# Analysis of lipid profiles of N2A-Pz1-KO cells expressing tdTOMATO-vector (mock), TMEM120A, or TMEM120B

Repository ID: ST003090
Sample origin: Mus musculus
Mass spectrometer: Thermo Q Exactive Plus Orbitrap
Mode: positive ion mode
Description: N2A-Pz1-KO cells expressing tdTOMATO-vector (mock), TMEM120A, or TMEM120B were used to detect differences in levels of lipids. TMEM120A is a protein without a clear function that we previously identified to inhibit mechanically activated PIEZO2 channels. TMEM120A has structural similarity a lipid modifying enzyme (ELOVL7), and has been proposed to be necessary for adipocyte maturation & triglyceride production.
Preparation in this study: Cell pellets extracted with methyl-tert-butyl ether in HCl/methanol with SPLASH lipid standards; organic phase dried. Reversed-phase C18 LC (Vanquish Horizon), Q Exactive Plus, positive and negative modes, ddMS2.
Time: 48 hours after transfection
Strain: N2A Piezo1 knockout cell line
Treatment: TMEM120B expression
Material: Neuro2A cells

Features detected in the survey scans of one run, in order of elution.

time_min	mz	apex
13.00	444.4404	8.9e4
13.01	548.4666	6.9e5
13.01	538.5186	6.4e5
13.01	830.5513	5.7e5
13.01	849.5835	4.6e5
13.01	860.5399	4.3e5
13.01	803.5785	3.6e5
13.01	733.4508	3.3e5
13.01	492.4768	2.6e5
13.01	778.5946	2.5e5
13.01	614.4978	2.2e5
13.01	772.5460	1.3e5
13.01	643.6337	1.2e5
13.01	741.5421	1.1e5
13.01	721.5450	1.0e5
13.02	868.6254	3.1e5
13.02	712.4896	2.8e5
13.02	640.6135	1.3e5
13.03	450.4298	1.5e5
13.04	688.4905	5.7e5
13.04	861.5440	3.1e5
13.04	810.6197	2.9e5
13.04	831.5545	2.6e5
13.04	618.9040	1.4e5
13.04	779.5973	9.9e4
13.04	336.3253	8.6e4
13.04	713.9404	8.1e4
13.05	776.5414	7.4e5
13.05	720.5423	5.7e5
13.05	740.5196	2.7e5
13.05	367.3200	2.7e5
13.05	675.4946	2.5e5
13.05	469.3281	2.3e5
13.05	589.5546	1.9e5
13.05	762.5992	1.8e5
13.05	573.6073	1.8e5
13.05	837.5923	1.5e5
13.05	409.4031	1.3e5
13.05	656.4877	1.3e5
13.05	356.3515	1.2e5
